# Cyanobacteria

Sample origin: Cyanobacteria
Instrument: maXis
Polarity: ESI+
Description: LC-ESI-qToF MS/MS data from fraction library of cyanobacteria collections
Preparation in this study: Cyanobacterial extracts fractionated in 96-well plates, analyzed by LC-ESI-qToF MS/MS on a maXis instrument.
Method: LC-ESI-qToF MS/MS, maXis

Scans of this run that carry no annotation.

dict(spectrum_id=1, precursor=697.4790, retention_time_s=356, m_z=[167.041, 189.087, 203.105, 215.065, 238.086, 275.163, 276.171, 285.184, 310.163, 321.288, 341.113, 357.201, 359.219, 360.222, 361.236, 362.240, 363.253, 364.249, 365.134, 377.230, 393.221, 407.720], y=[9, 21, 14, 9, 9, 17, 9, 10, 9, 9, 9, 14, 23, 13, 100, 34, 51, 11, 24, 17, 13, 9])

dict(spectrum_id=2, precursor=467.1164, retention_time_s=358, m_z=[167.108, 206.913, 246.150, 247.044, 249.137, 275.131, 275.947, 283.134, 328.113, 366.025, 366.723, 371.104, 399.123, 425.221, 429.134, 430.134, 430.193, 431.129, 432.128, 433.132, 464.273, 465.118], y=[9, 10, 8, 8, 9, 12, 10, 9, 9, 8, 8, 10, 11, 8, 100, 29, 8, 90, 15, 10, 8, 13])

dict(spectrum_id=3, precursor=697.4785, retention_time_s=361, m_z=[275.160, 303.156, 304.159, 307.117, 321.244, 339.242, 343.206, 344.232, 345.204, 346.212, 347.216, 359.220, 361.235, 362.239, 363.249, 364.248, 375.219, 377.229, 378.231, 405.260, 413.269, 695.374], y=[6, 26, 6, 5, 4, 4, 6, 6, 11, 7, 8, 9, 100, 22, 5, 4, 5, 13, 13, 4, 5, 5])

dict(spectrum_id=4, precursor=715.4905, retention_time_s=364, m_z=[273.178, 275.163, 303.156, 304.164, 344.234, 357.203, 359.219, 360.221, 361.188, 361.234, 362.236, 363.252, 364.253, 365.262, 375.214, 377.230, 378.235, 393.221, 400.219], y=[5, 4, 28, 10, 5, 4, 42, 20, 6, 100, 28, 69, 16, 6, 6, 38, 16, 7, 4])

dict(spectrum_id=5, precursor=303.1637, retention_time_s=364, m_z=[92.055, 129.067, 133.100, 135.117, 145.099, 148.036, 148.128, 161.130, 169.105, 171.129, 183.115, 185.133, 194.985, 207.133, 215.184, 241.132, 245.076, 248.152, 285.185, 285.225, 301.140, 301.216], y=[4, 5, 9, 5, 8, 5, 5, 5, 5, 5, 4, 8, 6, 4, 7, 5, 8, 5, 4, 7, 100, 5])

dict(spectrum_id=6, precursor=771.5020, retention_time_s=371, m_z=[201.094, 217.151, 223.132, 229.125, 229.162, 235.157, 245.121, 259.138, 275.138, 282.117, 286.113, 296.168, 363.122, 383.215, 385.221, 388.243, 392.300, 398.263, 403.168, 417.203, 596.747, 624.661], y=[93, 90, 87, 82, 95, 95, 77, 85, 84, 97, 89, 82, 77, 85, 93, 77, 89, 77, 79, 82, 89, 100])

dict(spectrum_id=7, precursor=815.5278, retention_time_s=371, m_z=[133.108, 137.098, 150.063, 159.079, 190.095, 197.809, 239.150, 317.140, 321.177, 362.163, 362.224, 371.134, 377.228, 380.230, 402.249, 443.245, 445.207, 445.258, 446.270, 563.369, 800.817, 813.515], y=[68, 59, 61, 64, 64, 72, 68, 65, 59, 96, 60, 59, 79, 60, 82, 59, 61, 71, 100, 81, 61, 65])

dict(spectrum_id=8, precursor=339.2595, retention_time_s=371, m_z=[124.119, 135.083, 155.145, 159.113, 161.133, 175.112, 177.006, 185.134, 215.962, 255.171, 273.184, 275.199, 276.204, 277.218, 291.194, 293.208, 301.141, 319.226, 320.231, 321.246, 337.144, 337.230], y=[10, 10, 9, 16, 13, 13, 10, 9, 10, 14, 27, 45, 14, 12, 35, 29, 100, 28, 11, 13, 14, 31])

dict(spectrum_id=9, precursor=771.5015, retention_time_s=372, m_z=[175.121, 192.131, 223.103, 231.063, 301.139, 315.220, 357.206, 361.202, 363.255, 366.738, 375.199, 383.172, 385.235, 395.215, 405.255, 409.250, 422.030, 424.202, 445.249, 482.150, 596.188, 769.430], y=[57, 50, 45, 45, 73, 45, 69, 50, 47, 45, 61, 60, 49, 47, 100, 68, 44, 48, 49, 51, 50, 51])

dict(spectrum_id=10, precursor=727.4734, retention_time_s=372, m_z=[113.060, 134.981, 169.051, 179.068, 188.059, 223.125, 249.150, 333.206, 359.213, 361.234, 374.200, 375.213, 376.217, 377.234, 377.278, 387.250, 393.230, 445.259, 446.257, 555.808, 687.786, 724.337], y=[34, 33, 33, 32, 34, 33, 40, 58, 81, 100, 34, 56, 38, 37, 32, 46, 66, 32, 49, 32, 38, 40])

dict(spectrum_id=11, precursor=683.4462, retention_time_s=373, m_z=[127.032, 147.085, 251.124, 287.163, 301.139, 302.146, 303.190, 303.675, 319.226, 333.202, 359.219, 360.850, 361.235, 373.198, 377.234, 395.967, 403.250, 405.256, 406.232, 461.248, 546.277, 681.382], y=[29, 32, 33, 28, 100, 28, 25, 25, 28, 31, 35, 25, 33, 34, 26, 26, 52, 50, 27, 24, 25, 35])

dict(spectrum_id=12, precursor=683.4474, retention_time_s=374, m_z=[135.080, 165.077, 202.135, 261.142, 301.143, 302.144, 303.157, 304.162, 333.203, 359.102, 375.249, 377.230, 391.277, 403.247, 404.246, 405.215, 405.268, 409.247, 411.217, 427.996, 530.801, 680.470], y=[27, 24, 22, 24, 100, 36, 29, 32, 77, 25, 41, 71, 23, 71, 45, 27, 30, 32, 24, 23, 26, 32])

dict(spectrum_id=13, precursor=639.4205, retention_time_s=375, m_z=[206.129, 207.100, 235.132, 236.067, 263.130, 264.128, 273.151, 287.167, 301.141, 302.148, 303.186, 315.191, 316.195, 331.186, 333.205, 359.220, 360.222, 361.232, 362.239, 363.211, 363.251, 365.265], y=[19, 18, 9, 9, 10, 9, 10, 22, 47, 9, 10, 18, 11, 17, 85, 100, 30, 75, 19, 10, 16, 26])

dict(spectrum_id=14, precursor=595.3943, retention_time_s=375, m_z=[68.918, 151.031, 158.107, 163.055, 196.108, 199.093, 213.120, 247.226, 275.210, 295.097, 301.141, 305.171, 315.194, 316.195, 317.197, 321.211, 328.187, 334.678, 357.185, 418.094, 429.240, 430.717], y=[8, 7, 7, 8, 7, 11, 8, 7, 7, 7, 21, 7, 100, 37, 12, 7, 7, 7, 7, 7, 8, 7])

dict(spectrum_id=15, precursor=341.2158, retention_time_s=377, m_z=[137.098, 139.124, 147.123, 163.113, 175.047, 193.119, 195.137, 207.139, 239.196, 272.164, 276.155, 279.231, 293.208, 295.228, 297.182, 301.140, 302.147, 307.269, 309.183, 324.205, 325.278, 339.193], y=[9, 9, 9, 9, 9, 10, 12, 9, 10, 9, 9, 24, 10, 19, 9, 50, 12, 10, 12, 14, 11, 100])

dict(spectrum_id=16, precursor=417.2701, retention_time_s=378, m_z=[171.114, 199.134, 205.122, 219.099, 233.154, 247.133, 261.146, 262.150, 273.188, 319.237, 329.198, 338.237, 343.224, 359.218, 414.270, 415.140], y=[4, 6, 4, 7, 4, 4, 100, 16, 8, 5, 6, 4, 8, 5, 4, 4])

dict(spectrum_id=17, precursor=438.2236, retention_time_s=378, m_z=[95.087, 107.049, 113.918, 141.050, 177.069, 180.072, 207.079, 211.058, 238.200, 248.121, 258.120, 261.135, 261.167, 265.144, 338.189, 339.149, 359.217, 360.224, 392.160, 435.238, 435.267, 436.285], y=[9, 9, 8, 8, 7, 8, 8, 8, 7, 7, 9, 7, 10, 8, 8, 8, 100, 11, 9, 9, 14, 8])

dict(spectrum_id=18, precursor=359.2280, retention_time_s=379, m_z=[315.196, 341.211, 357.203], y=[71, 100, 94])

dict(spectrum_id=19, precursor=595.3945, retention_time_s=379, m_z=[119.087, 162.989, 166.124, 178.069, 185.098, 191.040, 195.108, 269.302, 287.160, 303.197, 305.187, 315.191, 325.177, 351.016, 353.130, 369.138, 374.700, 470.461, 480.787, 509.267, 544.246, 566.155], y=[38, 26, 24, 29, 25, 26, 37, 25, 33, 48, 24, 100, 26, 27, 24, 25, 28, 26, 26, 42, 25, 26])

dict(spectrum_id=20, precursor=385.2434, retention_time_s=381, m_z=[72.931, 121.104, 124.052, 127.047, 135.081, 141.048, 145.121, 151.118, 173.090, 188.094, 189.125, 193.120, 221.048, 261.163, 291.206, 318.202, 322.162, 323.206, 335.672, 342.205, 375.170, 383.218], y=[50, 48, 63, 51, 45, 46, 47, 49, 47, 48, 100, 51, 46, 55, 56, 59, 54, 53, 59, 59, 46, 90])

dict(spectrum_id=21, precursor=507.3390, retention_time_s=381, m_z=[109.102, 154.073, 156.081, 163.052, 163.075, 192.081, 196.068, 229.191, 265.164, 317.216, 319.161, 345.249, 361.261, 365.674, 387.184, 421.212, 421.251, 437.230, 485.218, 489.145, 505.308, 505.339], y=[51, 57, 100, 65, 61, 53, 54, 54, 57, 51, 67, 54, 56, 55, 52, 51, 59, 75, 60, 52, 72, 78])

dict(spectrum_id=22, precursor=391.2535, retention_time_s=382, m_z=[99.084, 105.067, 110.035, 147.119, 165.055, 166.029, 166.139, 171.124, 181.131, 231.133, 232.184, 249.143, 272.108, 275.163, 284.129, 289.179, 307.089, 336.109, 345.240, 346.246, 354.263, 389.263], y=[34, 54, 38, 59, 29, 34, 32, 30, 29, 64, 41, 56, 30, 47, 33, 46, 29, 37, 44, 71, 32, 100])

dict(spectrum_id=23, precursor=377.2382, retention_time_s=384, m_z=[137.093, 155.108, 165.071, 181.054, 219.133, 223.128, 263.094, 264.163, 273.146, 275.160, 292.164, 303.156, 304.162, 305.166, 330.149, 347.149, 356.211, 356.712, 357.212, 361.233, 365.163, 375.214], y=[7, 8, 10, 8, 7, 10, 8, 8, 13, 12, 7, 29, 13, 14, 8, 9, 89, 51, 20, 14, 7, 100])

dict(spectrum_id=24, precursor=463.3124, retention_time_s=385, m_z=[129.074, 142.073, 177.022, 197.168, 199.138, 210.894, 229.080, 243.124, 281.135, 337.157, 348.154, 349.223, 355.134, 356.222, 356.709, 357.229, 421.189, 422.187, 423.216, 431.266, 461.234, 461.282], y=[24, 25, 28, 25, 30, 25, 33, 35, 26, 43, 41, 27, 27, 80, 44, 24, 100, 50, 28, 25, 26, 28])

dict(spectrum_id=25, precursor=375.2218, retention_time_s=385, m_z=[291.155, 303.156, 347.154, 356.212, 356.713, 357.216, 359.220, 373.203, 373.237], y=[4, 6, 8, 100, 39, 14, 8, 5, 5])

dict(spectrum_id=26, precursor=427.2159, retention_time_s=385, m_z=[158.082, 178.851, 179.099, 212.151, 220.106, 245.115, 311.135, 315.162, 320.162, 338.160, 340.103, 343.152, 356.217, 358.224, 359.220, 360.222, 361.221, 371.207, 377.232, 407.208, 425.190, 425.227], y=[5, 6, 5, 6, 5, 7, 6, 5, 5, 5, 5, 5, 7, 7, 100, 26, 7, 6, 6, 6, 8, 7])

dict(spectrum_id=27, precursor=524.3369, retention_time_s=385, m_z=[165.077, 183.082, 188.093, 197.100, 291.199, 347.153, 348.160, 356.212, 356.713, 357.216, 365.161, 375.179, 376.729, 377.228], y=[5, 7, 6, 5, 5, 14, 4, 100, 37, 14, 5, 5, 10, 4])

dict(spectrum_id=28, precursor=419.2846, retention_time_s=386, m_z=[149.032, 161.061, 175.071, 193.080, 209.049, 233.116, 251.158, 275.131, 291.119, 293.135, 299.155, 300.164, 308.193, 338.087, 347.157, 348.660, 359.216, 364.215, 375.186, 380.180, 417.104, 417.241], y=[46, 48, 54, 100, 46, 64, 59, 69, 56, 57, 91, 56, 51, 46, 57, 51, 70, 48, 75, 47, 86, 66])

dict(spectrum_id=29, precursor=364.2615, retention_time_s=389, m_z=[48.957, 105.071, 112.109, 143.093, 144.078, 155.090, 164.098, 173.132, 202.074, 207.130, 219.182, 259.240, 265.073, 286.313, 289.079, 289.133, 291.140, 298.208, 321.253, 361.230, 362.237, 362.295], y=[32, 31, 31, 30, 30, 29, 28, 36, 33, 51, 31, 29, 28, 36, 31, 28, 30, 30, 28, 33, 100, 30])

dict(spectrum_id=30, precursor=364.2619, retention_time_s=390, m_z=[123.118, 128.964, 141.043, 148.081, 173.141, 175.115, 187.081, 196.122, 233.068, 237.037, 271.154, 282.930, 286.311, 287.231, 303.234, 307.093, 307.191, 319.222, 333.219, 347.252, 361.247, 362.242], y=[62, 58, 53, 81, 50, 58, 50, 53, 55, 56, 59, 60, 56, 60, 63, 72, 51, 100, 94, 54, 53, 84])

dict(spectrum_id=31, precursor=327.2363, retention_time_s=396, m_z=[105.071, 121.104, 123.119, 145.102, 149.099, 183.011, 186.999, 215.137, 226.170, 241.145, 243.177, 249.157, 250.163, 251.121, 251.162, 255.012, 269.070, 273.130, 273.176, 285.278, 307.246, 325.210], y=[50, 60, 55, 56, 62, 52, 63, 68, 74, 61, 67, 61, 63, 50, 51, 51, 51, 67, 52, 100, 51, 50])

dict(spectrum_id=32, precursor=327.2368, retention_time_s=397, m_z=[67.982, 107.967, 137.095, 147.115, 173.135, 177.157, 236.176, 249.119, 253.144, 258.273, 273.186, 277.214, 279.197, 281.261, 291.195, 292.199, 304.715, 308.189, 312.190, 319.222, 324.263, 325.219], y=[6, 7, 9, 10, 7, 6, 7, 8, 7, 7, 19, 9, 11, 7, 100, 17, 6, 6, 9, 7, 7, 13])

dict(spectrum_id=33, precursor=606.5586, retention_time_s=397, m_z=[108.083, 149.089, 153.057, 171.109, 177.030, 192.087, 207.126, 213.084, 239.045, 270.315, 271.317, 272.323, 292.071, 309.080, 362.249, 399.081, 425.683, 604.278], y=[5, 5, 4, 5, 5, 5, 4, 4, 4, 100, 19, 6, 4, 5, 4, 5, 5, 6])

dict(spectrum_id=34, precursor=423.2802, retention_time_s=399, m_z=[109.027, 117.019, 160.092, 171.099, 223.143, 261.106, 265.178, 270.316, 279.158, 280.159, 284.147, 303.197, 307.189, 308.204, 309.205, 337.168, 341.210, 343.226, 359.218, 384.136, 421.110, 421.196], y=[35, 36, 35, 39, 34, 36, 40, 35, 41, 41, 36, 34, 96, 76, 77, 49, 47, 54, 100, 42, 35, 46])

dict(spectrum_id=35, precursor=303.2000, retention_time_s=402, m_z=[95.087, 105.071, 119.087, 124.035, 131.089, 135.118, 137.103, 147.117, 159.119, 161.096, 173.128, 183.114, 189.160, 197.028, 201.170, 227.168, 228.183, 249.160, 253.109, 283.045, 301.142, 301.217], y=[42, 42, 36, 30, 49, 52, 30, 49, 56, 31, 42, 38, 31, 38, 34, 32, 34, 33, 35, 30, 100, 86])

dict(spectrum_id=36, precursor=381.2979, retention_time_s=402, m_z=[77.108, 136.113, 197.102, 213.102, 214.105, 223.133, 251.146, 253.143, 255.149, 256.151, 257.162, 292.167, 297.199, 302.150, 303.192, 339.194, 339.241, 344.174, 347.115, 372.233, 378.268, 379.240], y=[13, 21, 13, 96, 24, 24, 15, 14, 100, 27, 20, 13, 35, 15, 21, 13, 81, 13, 19, 13, 18, 22])

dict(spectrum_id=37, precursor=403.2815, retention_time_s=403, m_z=[117.069, 125.032, 126.024, 141.024, 143.088, 148.995, 149.022, 239.163, 264.147, 323.191, 324.082, 330.174, 331.194, 343.036, 345.239, 346.240, 360.058, 361.167, 369.102, 371.258, 381.189, 401.228], y=[25, 23, 27, 32, 22, 22, 21, 27, 22, 31, 25, 37, 26, 26, 100, 29, 30, 22, 59, 27, 22, 40])

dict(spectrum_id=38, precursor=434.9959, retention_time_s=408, m_z=[100.115, 140.010, 151.109, 210.981, 219.050, 223.044, 275.162, 279.066, 295.206, 321.238, 335.218, 353.115, 357.120, 357.169, 359.173, 359.225, 379.043, 397.013, 399.008, 400.021, 432.990, 433.299], y=[6, 7, 8, 6, 7, 8, 9, 8, 6, 8, 6, 7, 6, 8, 7, 7, 7, 20, 17, 7, 100, 9])

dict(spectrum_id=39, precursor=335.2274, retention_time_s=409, m_z=[109.102, 133.105, 205.118, 206.127, 223.132, 231.173, 234.158, 235.132, 236.131, 247.130, 248.134, 249.184, 274.151, 275.162, 276.163, 285.220, 289.175, 291.198, 294.247, 317.207, 333.153, 333.237], y=[13, 12, 30, 72, 13, 13, 38, 61, 19, 32, 17, 13, 13, 100, 20, 13, 15, 13, 12, 22, 13, 12])

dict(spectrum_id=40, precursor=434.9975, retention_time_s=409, m_z=[105.034, 120.011, 134.983, 137.094, 139.074, 178.085, 196.024, 223.014, 289.197, 313.072, 317.936, 346.006, 357.004, 375.108, 379.771, 395.008, 396.001, 397.016, 398.001, 399.013, 414.972, 432.990], y=[7, 6, 6, 7, 10, 6, 7, 7, 7, 6, 6, 7, 6, 7, 7, 7, 15, 18, 7, 7, 8, 100])

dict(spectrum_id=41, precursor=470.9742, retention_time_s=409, m_z=[125.059, 152.064, 168.020, 170.046, 207.026, 216.079, 223.127, 248.002, 265.106, 315.117, 325.191, 394.005, 396.007, 432.987, 433.161, 433.985, 434.988, 435.996, 436.978, 468.963, 469.291, 469.400], y=[14, 15, 18, 18, 17, 16, 44, 15, 15, 15, 15, 14, 14, 63, 14, 16, 81, 38, 37, 100, 21, 15])

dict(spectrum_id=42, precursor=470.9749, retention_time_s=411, m_z=[122.940, 162.928, 169.105, 180.022, 180.091, 213.157, 223.133, 321.166, 331.655, 345.379, 378.021, 394.997, 396.000, 413.996, 432.991, 433.994, 434.987, 435.988, 436.986, 438.984, 439.251, 468.968], y=[12, 8, 8, 8, 10, 10, 12, 10, 8, 8, 12, 20, 22, 12, 73, 17, 100, 29, 44, 8, 9, 97])

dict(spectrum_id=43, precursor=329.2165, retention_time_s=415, m_z=[93.070, 122.105, 122.852, 133.103, 137.091, 143.081, 151.111, 157.099, 161.094, 167.085, 248.053, 249.185, 263.270, 269.175, 281.196, 284.147, 284.214, 288.170, 311.156, 327.094, 327.201, 327.232], y=[43, 49, 43, 49, 47, 47, 45, 53, 44, 45, 47, 45, 50, 44, 53, 46, 50, 54, 50, 48, 61, 100])

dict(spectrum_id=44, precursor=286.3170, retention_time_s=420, m_z=[105.034, 105.069, 109.108, 111.043, 111.120, 133.103, 141.065, 149.094, 156.096, 163.113, 173.033, 173.140, 175.147, 187.148, 205.002, 214.044, 229.993, 231.039, 232.174, 241.182, 284.199, 284.328], y=[13, 26, 17, 14, 18, 13, 15, 15, 15, 15, 16, 14, 14, 16, 13, 15, 18, 17, 14, 16, 20, 100])

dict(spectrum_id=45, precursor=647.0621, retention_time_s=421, m_z=[310.119, 328.102, 346.088, 347.086, 348.084, 353.015, 364.073, 365.073, 366.071, 367.067, 382.056, 383.056, 384.057, 386.058, 400.050, 401.050, 402.049, 403.051, 404.044, 419.033, 421.023, 645.532], y=[14, 34, 51, 73, 16, 12, 59, 95, 66, 17, 20, 46, 19, 15, 60, 100, 52, 47, 18, 20, 14, 21])

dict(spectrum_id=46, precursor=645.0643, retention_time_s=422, m_z=[267.006, 328.101, 329.095, 346.085, 347.083, 348.082, 351.021, 364.072, 365.073, 366.072, 382.062, 383.057, 384.057, 385.056, 400.049, 401.050, 402.046, 403.048, 404.042, 419.030, 421.028, 423.016], y=[15, 39, 17, 62, 77, 16, 13, 88, 100, 62, 37, 58, 36, 18, 65, 88, 73, 19, 19, 14, 18, 15])

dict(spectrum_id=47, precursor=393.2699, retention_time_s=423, m_z=[91.053, 99.084, 143.088, 145.109, 157.099, 186.107, 223.131, 251.130, 297.075, 305.172, 319.201, 326.161, 345.245, 346.235, 347.228, 356.011, 359.220, 360.140, 363.250, 375.246, 377.328, 391.278], y=[8, 9, 8, 17, 9, 8, 12, 7, 8, 16, 11, 9, 14, 8, 8, 8, 15, 9, 11, 9, 8, 100])

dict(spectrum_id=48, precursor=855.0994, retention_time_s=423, m_z=[346.086, 347.087, 364.075, 365.074, 366.073, 403.060, 405.059, 439.038, 440.041, 441.035, 442.038, 443.032, 646.049, 647.047, 648.048], y=[7, 5, 11, 9, 5, 11, 7, 100, 17, 94, 12, 20, 5, 5, 4])

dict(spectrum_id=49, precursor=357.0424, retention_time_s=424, m_z=[95.928, 97.065, 107.049, 125.097, 127.115, 157.102, 160.138, 171.083, 191.002, 191.150, 209.149, 213.126, 214.164, 223.157, 269.152, 273.180, 281.189, 297.189, 315.187, 339.090, 355.239, 355.280], y=[21, 25, 22, 19, 23, 35, 22, 19, 19, 23, 22, 20, 22, 22, 19, 19, 20, 19, 25, 21, 22, 100])

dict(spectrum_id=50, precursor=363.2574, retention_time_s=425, m_z=[117.078, 137.064, 137.093, 147.118, 149.129, 157.100, 159.112, 191.139, 201.035, 259.205, 266.148, 277.219, 325.259, 333.203, 333.731, 337.264, 345.275, 347.416, 361.139, 361.162, 361.234, 363.252], y=[5, 5, 7, 5, 7, 5, 5, 7, 6, 5, 5, 8, 9, 5, 5, 7, 6, 7, 5, 7, 100, 35])

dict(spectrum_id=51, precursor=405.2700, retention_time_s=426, m_z=[111.119, 119.085, 133.099, 189.086, 190.087, 205.116, 213.160, 264.178, 289.179, 303.196, 328.234, 331.191, 339.165, 343.224, 345.244, 373.268, 385.274, 386.278, 387.255, 389.198, 403.039, 403.245], y=[30, 38, 38, 78, 29, 34, 27, 31, 30, 56, 32, 78, 31, 80, 28, 36, 100, 66, 31, 45, 47, 72])

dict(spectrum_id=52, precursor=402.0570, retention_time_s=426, m_z=[107.086, 133.066, 148.122, 151.072, 224.110, 231.138, 260.119, 273.180, 315.246, 321.240, 323.242, 331.188, 343.224, 345.243, 384.256, 385.233, 385.271, 386.277, 387.248, 387.278, 399.253, 400.315], y=[29, 19, 20, 23, 22, 21, 21, 20, 30, 32, 24, 68, 87, 24, 35, 28, 41, 100, 31, 26, 25, 30])

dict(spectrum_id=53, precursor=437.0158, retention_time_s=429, m_z=[91.054, 109.064, 118.952, 129.054, 163.118, 197.095, 230.066, 231.115, 235.099, 317.103, 326.111, 355.201, 359.223, 361.231, 392.162, 399.017, 401.013, 401.320, 434.289, 435.009, 435.267, 435.307], y=[14, 17, 15, 16, 17, 16, 15, 15, 15, 17, 17, 19, 33, 17, 18, 25, 20, 16, 18, 100, 19, 21])

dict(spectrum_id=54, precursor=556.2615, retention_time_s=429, m_z=[129.074, 135.087, 141.043, 145.105, 147.118, 148.976, 179.142, 181.129, 242.173, 250.181, 251.186, 254.174, 300.206, 305.240, 324.191, 361.236, 395.017, 433.270, 440.078, 440.249, 553.352, 554.134], y=[10, 11, 9, 11, 9, 10, 9, 12, 10, 100, 22, 10, 11, 16, 10, 9, 10, 10, 10, 12, 18, 10])

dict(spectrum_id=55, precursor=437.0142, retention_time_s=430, m_z=[361.241, 369.242, 380.046, 382.045, 383.045, 398.023, 399.031, 400.022, 401.031, 435.008, 435.217, 435.273], y=[5, 14, 4, 5, 5, 8, 6, 5, 4, 100, 8, 6])

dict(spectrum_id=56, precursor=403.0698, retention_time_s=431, m_z=[102.093, 147.118, 189.124, 205.080, 311.250, 315.156, 319.154, 325.215, 326.219, 343.226, 344.228, 345.242, 347.085, 364.075, 365.074, 367.084, 368.092, 369.081, 370.086, 384.266, 401.227, 401.266], y=[8, 10, 9, 19, 11, 9, 29, 96, 14, 50, 29, 16, 9, 8, 9, 100, 18, 61, 12, 8, 22, 25])

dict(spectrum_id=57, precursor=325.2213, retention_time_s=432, m_z=[102.094, 104.931, 105.104, 109.106, 115.056, 125.096, 128.063, 133.105, 171.119, 173.137, 193.123, 193.164, 199.126, 200.161, 201.137, 265.039, 277.180, 277.222, 281.202, 286.306, 307.159, 323.057], y=[58, 71, 77, 58, 82, 57, 58, 64, 61, 61, 58, 66, 73, 60, 57, 100, 79, 61, 69, 61, 61, 79])

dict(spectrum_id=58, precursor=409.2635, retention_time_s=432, m_z=[113.013, 122.037, 133.071, 134.975, 191.005, 194.127, 205.082, 207.098, 221.114, 305.173, 317.037, 319.152, 320.155, 321.160, 335.183, 345.251, 361.235, 362.241, 377.232, 406.210, 407.054, 407.243], y=[14, 17, 17, 17, 21, 19, 44, 23, 22, 16, 15, 100, 26, 34, 48, 16, 48, 23, 19, 23, 53, 27])

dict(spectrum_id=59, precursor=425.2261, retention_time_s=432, m_z=[151.035, 155.088, 182.121, 185.142, 214.094, 243.149, 271.190, 299.182, 309.084, 325.221, 343.230, 344.148, 345.239, 351.017, 364.074, 365.188, 367.079, 383.228, 406.022, 407.286, 408.029, 423.217], y=[24, 35, 25, 32, 26, 27, 26, 26, 26, 33, 41, 26, 52, 26, 25, 26, 48, 26, 24, 41, 31, 100])

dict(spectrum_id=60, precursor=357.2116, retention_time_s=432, m_z=[123.078, 142.077, 143.086, 173.080, 174.137, 181.091, 203.146, 210.037, 224.134, 229.200, 261.220, 293.213, 294.215, 305.251, 313.220, 314.189, 322.165, 324.175, 330.652, 336.132, 355.230, 355.279], y=[36, 43, 68, 36, 36, 37, 48, 38, 44, 36, 48, 45, 64, 39, 39, 38, 48, 74, 52, 37, 68, 100])
